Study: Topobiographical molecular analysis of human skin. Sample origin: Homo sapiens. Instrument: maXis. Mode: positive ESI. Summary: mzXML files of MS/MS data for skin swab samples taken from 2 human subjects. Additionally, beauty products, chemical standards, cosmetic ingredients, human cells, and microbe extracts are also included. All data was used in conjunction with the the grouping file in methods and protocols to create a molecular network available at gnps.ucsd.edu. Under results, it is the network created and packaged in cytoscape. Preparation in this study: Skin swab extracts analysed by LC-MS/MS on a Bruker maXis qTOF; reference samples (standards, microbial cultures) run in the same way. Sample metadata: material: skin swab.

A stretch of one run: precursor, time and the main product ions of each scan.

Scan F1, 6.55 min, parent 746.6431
mass,norm. int. [%]
131.074,15
133.088,34
221.141,19
266.168,22
337.106,19
359.313,17
483.374,20
570.209,15
729.528,100
730.533,55
730.593,21
731.555,15
743.533,19
744.557,24

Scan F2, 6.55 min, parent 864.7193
mass,norm. int. [%]
153.094,39
183.209,39
221.136,95
271.265,59
316.282,48
353.207,41
422.256,42
585.940,39
781.535,45
795.537,64
796.548,72
847.616,52
861.628,100
862.970,42

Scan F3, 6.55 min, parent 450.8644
mass,norm. int. [%]
133.085,24
340.209,29
340.707,23
351.201,30
351.697,19
362.221,38
362.723,17
439.823,31
440.328,44
440.827,23
442.302,100
442.802,33
448.330,20
448.840,25

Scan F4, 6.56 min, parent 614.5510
mass,norm. int. [%]
133.086,27
177.111,21
221.137,13
239.154,9
315.290,17
337.107,17
415.251,28
416.253,9
465.369,9
597.460,100
598.461,34
599.465,11
600.460,8
612.466,10

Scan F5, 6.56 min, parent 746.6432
mass,norm. int. [%]
89.058,9
117.090,8
133.085,20
177.111,13
265.166,9
271.262,7
315.294,22
398.244,9
509.409,9
547.346,15
729.535,100
730.543,44
731.536,11
744.549,9

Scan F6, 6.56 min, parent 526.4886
mass,norm. int. [%]
133.085,21
177.113,27
221.139,11
227.126,8
265.165,12
309.194,8
315.290,8
327.202,41
328.200,11
507.380,11
509.406,100
510.407,31
511.401,9
524.410,13

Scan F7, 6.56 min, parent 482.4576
mass,norm. int. [%]
125.095,8
133.086,24
177.112,27
199.127,10
221.141,12
239.149,9
271.266,12
283.175,88
384.235,10
463.365,18
464.364,8
465.379,100
466.380,44
467.382,13

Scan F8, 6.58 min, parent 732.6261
mass,norm. int. [%]
117.091,20
133.087,77
177.112,61
221.140,58
227.237,21
301.272,23
309.185,29
315.288,22
316.294,21
547.334,42
715.520,100
716.524,43
729.534,79
730.536,84

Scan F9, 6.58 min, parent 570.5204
mass,norm. int. [%]
127.150,9
133.085,26
177.112,20
221.138,9
265.166,10
309.190,9
315.290,9
371.227,21
372.232,8
472.790,8
538.334,9
553.430,100
554.436,34
555.429,12

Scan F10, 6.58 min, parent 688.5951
mass,norm. int. [%]
133.085,51
175.096,13
177.112,49
221.138,20
257.247,19
265.163,40
301.276,23
309.191,19
315.292,17
503.308,18
671.495,100
672.499,37
685.510,34
686.514,25

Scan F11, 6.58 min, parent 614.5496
mass,norm. int. [%]
133.085,23
183.210,14
221.137,15
243.149,12
265.162,17
309.186,19
415.250,27
416.257,12
465.373,11
582.369,16
597.457,100
598.459,41
599.468,12
612.470,23

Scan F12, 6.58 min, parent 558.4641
mass,norm. int. [%]
133.085,49
144.074,11
163.074,12
177.108,18
298.173,11
458.787,25
459.796,11
461.275,17
549.891,100
550.391,92
550.890,16
551.394,11
552.366,30
552.869,21

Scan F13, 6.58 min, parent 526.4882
mass,norm. int. [%]
133.085,16
177.111,25
221.138,20
265.164,6
271.261,9
315.288,5
327.202,36
328.202,5
509.405,100
510.407,33
511.400,4

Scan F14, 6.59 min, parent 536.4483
mass,norm. int. [%]
133.085,29
177.112,15
295.693,12
333.187,9
339.722,9
377.212,10
436.773,14
439.261,16
527.878,100
528.377,90
528.881,20
530.356,36
530.864,17
533.391,24

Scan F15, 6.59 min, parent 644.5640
mass,norm. int. [%]
133.038,25
177.049,21
221.060,16
257.154,24
265.071,14
271.168,9
309.081,10
353.088,10
459.116,24
627.246,100
628.250,38
629.249,8
641.257,27
642.259,14

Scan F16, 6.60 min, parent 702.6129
mass,norm. int. [%]
133.037,34
177.048,15
183.147,12
265.073,16
309.082,10
315.179,18
353.089,12
365.008,33
459.111,11
503.125,17
685.265,100
686.269,36
687.270,13
700.269,15

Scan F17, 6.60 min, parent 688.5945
mass,norm. int. [%]
133.038,100
177.050,43
221.060,50
265.072,35
301.171,30
309.081,33
355.081,26
371.098,27
503.130,55
671.253,89
672.259,61
682.222,26
685.270,64
686.263,39

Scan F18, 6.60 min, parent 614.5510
mass,norm. int. [%]
133.038,23
177.049,18
221.060,13
265.070,6
271.165,10
309.083,4
315.179,10
359.190,4
415.106,20
416.108,8
597.245,100
598.248,42
599.248,7
600.248,4

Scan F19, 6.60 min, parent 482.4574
mass,norm. int. [%]
117.050,8
133.039,26
177.050,29
199.053,5
221.059,16
243.062,6
265.068,6
283.075,46
284.079,6
315.175,6
384.107,6
465.214,100
466.215,27
467.222,6

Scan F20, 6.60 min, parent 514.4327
mass,norm. int. [%]
102.032,8
133.038,22
134.043,7
177.048,11
221.063,6
333.072,7
406.108,13
505.684,100
506.187,53
506.686,20
507.193,7
508.163,30
508.661,22
512.234,9

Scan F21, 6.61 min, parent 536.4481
mass,norm. int. [%]
133.040,27
177.050,16
243.035,8
265.071,9
333.069,11
364.652,10
437.115,10
527.690,100
528.190,73
528.693,32
530.165,44
530.670,16
531.165,11
533.201,13

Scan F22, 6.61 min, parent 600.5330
mass,norm. int. [%]
132.992,37
176.986,32
220.982,10
257.065,15
264.977,10
301.059,15
315.064,9
352.963,9
414.960,25
583.026,100
584.029,42
585.028,8
597.033,15
598.034,14

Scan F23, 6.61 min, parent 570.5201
mass,norm. int. [%]
132.991,16
176.987,15
220.981,10
264.976,11
271.071,11
282.972,6
308.969,5
315.066,9
316.064,6
370.964,33
371.968,5
553.038,100
554.040,47
555.046,11

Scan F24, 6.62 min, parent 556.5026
mass,norm. int. [%]
132.991,17
176.987,19
220.980,12
257.064,10
264.976,9
301.060,13
326.967,6
370.963,19
451.042,5
495.036,4
539.032,100
540.035,22
541.035,5
553.033,9

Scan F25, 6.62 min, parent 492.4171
mass,norm. int. [%]
132.992,20
176.988,8
220.981,8
332.948,6
376.943,6
392.469,14
392.968,10
394.947,23
483.506,100
484.008,61
484.512,20
485.983,46
486.486,10
486.982,9

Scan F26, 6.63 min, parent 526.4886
mass,norm. int. [%]
132.992,14
176.987,14
220.981,10
264.976,6
271.069,4
282.973,5
315.065,7
326.969,35
327.972,7
421.051,4
509.044,100
510.045,26
511.046,8

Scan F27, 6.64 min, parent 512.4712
mass,norm. int. [%]
132.990,21
176.986,15
220.982,13
257.065,12
264.975,6
301.060,11
326.968,28
327.971,8
405.955,6
406.462,5
414.468,5
495.038,100
496.039,30
497.042,5

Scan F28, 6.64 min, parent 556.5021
mass,norm. int. [%]
132.991,53
176.985,37
220.981,18
257.065,27
264.972,16
301.057,10
326.968,10
370.961,34
451.046,10
458.445,10
539.031,100
540.034,29
553.036,21
554.040,21

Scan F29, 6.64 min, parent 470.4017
mass,norm. int. [%]
132.991,11
176.985,7
220.984,7
361.967,8
370.976,5
372.949,9
451.043,58
452.045,19
461.509,41
462.010,26
462.514,6
463.984,21
464.490,13
468.057,100

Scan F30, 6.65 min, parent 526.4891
mass,norm. int. [%]
133.038,15
177.050,15
221.060,7
271.168,6
315.178,10
327.086,46
509.224,100
510.226,31
511.230,4

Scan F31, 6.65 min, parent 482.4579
mass,norm. int. [%]
133.038,17
177.049,12
283.075,52
284.078,6
315.177,5
465.214,100
466.216,27

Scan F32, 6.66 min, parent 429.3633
mass,norm. int. [%]
124.037,23
133.039,90
144.025,21
144.965,16
155.047,24
166.033,22
175.029,28
177.049,100
188.038,23
210.043,26
221.061,19
232.046,21
309.085,18
329.061,25

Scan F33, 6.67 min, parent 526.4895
mass,norm. int. [%]
133.085,24
177.112,15
183.210,6
221.138,10
265.164,5
271.262,9
283.175,4
309.187,4
315.288,7
327.201,52
328.205,6
509.406,100
510.409,34
511.412,7

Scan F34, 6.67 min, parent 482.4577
mass,norm. int. [%]
133.086,22
177.113,18
221.138,5
239.148,7
271.263,9
283.175,72
284.178,9
315.290,9
465.378,100
466.383,32
467.385,6

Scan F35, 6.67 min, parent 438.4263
mass,norm. int. [%]
133.086,31
151.095,5
177.113,16
195.129,4
221.137,5
227.237,5
239.149,87
240.154,11
271.262,7
315.290,5
419.342,5
421.353,100
422.356,31
423.356,5

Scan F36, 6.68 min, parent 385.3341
mass,norm. int. [%]
102.069,17
133.087,100
145.098,18
146.096,19
177.114,25
185.152,17
199.122,17
207.059,18
209.086,18
221.140,22
230.143,19
231.058,17
282.877,19
283.174,22

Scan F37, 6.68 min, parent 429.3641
mass,norm. int. [%]
102.069,32
127.146,29
133.085,100
144.075,35
177.110,40
188.101,28
199.128,28
210.118,27
221.138,38
233.072,43
329.188,45
329.693,32
375.202,20
406.266,22

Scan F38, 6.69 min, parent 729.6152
mass,norm. int. [%]
133.086,98
175.092,24
177.111,100
183.211,41
221.138,58
222.140,21
265.163,42
271.263,41
309.190,63
315.289,78
353.215,38
459.276,21
547.332,83
548.335,20

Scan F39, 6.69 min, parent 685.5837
mass,norm. int. [%]
133.085,100
161.118,15
177.111,86
178.115,19
183.211,42
221.137,51
227.235,17
265.163,35
271.263,21
309.191,30
315.290,38
353.216,20
503.307,64
504.308,19

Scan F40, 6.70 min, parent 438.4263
mass,norm. int. [%]
133.086,22
177.111,18
221.138,6
239.149,92
240.152,7
271.261,7
421.352,100
422.356,29
423.359,7

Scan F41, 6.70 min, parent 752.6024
mass,norm. int. [%]
748.572,70
749.568,100
750.579,28

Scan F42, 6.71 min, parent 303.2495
mass,norm. int. [%]
88.993,8
116.976,5
134.981,5
145.034,100
146.035,12
155.013,6
173.018,4
201.076,24
202.077,10

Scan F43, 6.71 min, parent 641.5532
mass,norm. int. [%]
133.039,100
134.041,21
177.049,90
183.146,24
221.060,46
265.069,41
271.167,22
315.176,47
325.081,84
326.087,26
336.985,82
353.088,24
459.117,94
460.118,19

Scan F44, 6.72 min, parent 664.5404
mass,norm. int. [%]
325.082,60
365.004,100
366.005,11
661.279,22
662.279,10

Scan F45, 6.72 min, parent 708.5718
mass,norm. int. [%]
183.146,31
317.181,31
325.091,47
365.001,100
404.012,36
422.021,36
688.277,36
704.293,98
705.291,70
706.290,36

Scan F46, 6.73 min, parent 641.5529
mass,norm. int. [%]
132.991,92
176.987,59
183.080,20
220.982,49
264.975,48
271.069,24
308.972,23
315.065,48
324.967,95
325.973,18
326.967,14
336.866,74
458.951,100
459.955,19

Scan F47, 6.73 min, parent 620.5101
mass,norm. int. [%]
619.000,100

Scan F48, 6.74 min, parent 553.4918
mass,norm. int. [%]
127.103,11
133.039,94
177.049,63
183.146,25
221.060,42
227.157,13
265.070,13
271.166,24
283.074,17
315.178,32
327.085,21
371.096,100
372.098,23
373.097,11

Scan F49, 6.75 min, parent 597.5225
mass,norm. int. [%]
133.039,96
161.059,11
177.049,100
183.145,26
221.060,48
227.156,13
265.070,15
271.166,30
283.073,16
309.081,13
315.177,35
371.093,18
415.106,69
416.108,19

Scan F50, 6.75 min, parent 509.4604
mass,norm. int. [%]
117.048,9
133.039,54
134.043,8
177.048,40
178.052,6
183.145,27
221.060,17
227.155,11
239.060,8
271.165,13
283.076,19
315.179,15
327.085,100
328.087,20

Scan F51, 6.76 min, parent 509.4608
mass,norm. int. [%]
117.092,8
127.147,8
133.086,70
134.088,7
177.111,42
221.138,27
239.149,11
271.261,12
283.176,17
315.290,13
327.201,100
328.204,19
421.351,8
465.376,8

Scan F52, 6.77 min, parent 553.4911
mass,norm. int. [%]
131.070,7
133.086,56
134.089,8
177.110,38
183.210,15
221.137,35
239.147,14
265.165,16
271.261,13
283.174,21
315.289,29
327.200,33
371.228,100
372.230,10

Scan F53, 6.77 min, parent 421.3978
mass,norm. int. [%]
127.149,5
133.085,43
134.088,5
151.097,4
177.112,17
183.209,5
195.124,8
221.135,5
239.148,100
240.151,15

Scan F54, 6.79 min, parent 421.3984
mass,norm. int. [%]
133.086,51
134.088,5
151.096,6
166.089,4
177.112,26
183.211,8
195.124,8
221.139,8
239.149,100
240.153,15
241.156,5
271.264,5
315.287,5
377.323,5

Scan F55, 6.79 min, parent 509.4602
mass,norm. int. [%]
89.060,8
127.146,7
133.086,70
177.111,61
183.209,19
221.137,24
227.238,13
271.265,12
283.176,15
284.178,12
315.288,15
327.201,100
328.206,12
465.388,9

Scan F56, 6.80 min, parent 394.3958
mass,norm. int. [%]
133.086,23
177.111,8
195.123,100
196.126,8
377.326,82
378.329,18
379.330,5

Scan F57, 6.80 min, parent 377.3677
mass,norm. int. [%]
107.067,5
133.086,31
134.092,5
151.096,13
177.113,10
183.214,5
195.122,100
196.125,14
197.124,4
333.305,4

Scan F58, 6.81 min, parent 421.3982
mass,norm. int. [%]
127.148,5
133.085,41
141.163,4
177.111,20
183.209,9
195.125,14
221.140,6
239.149,100
240.150,14
271.265,6

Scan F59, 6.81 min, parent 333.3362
mass,norm. int. [%]
105.033,31
109.069,7
127.149,19
133.084,29
149.060,76
150.066,21
150.951,7
151.096,100
152.100,12
227.080,8
285.038,7
285.848,7
288.699,9
311.663,7

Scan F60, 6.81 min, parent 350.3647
mass,norm. int. [%]
127.147,5
133.087,17
151.096,100
152.099,7
183.215,5
333.300,35
334.303,6
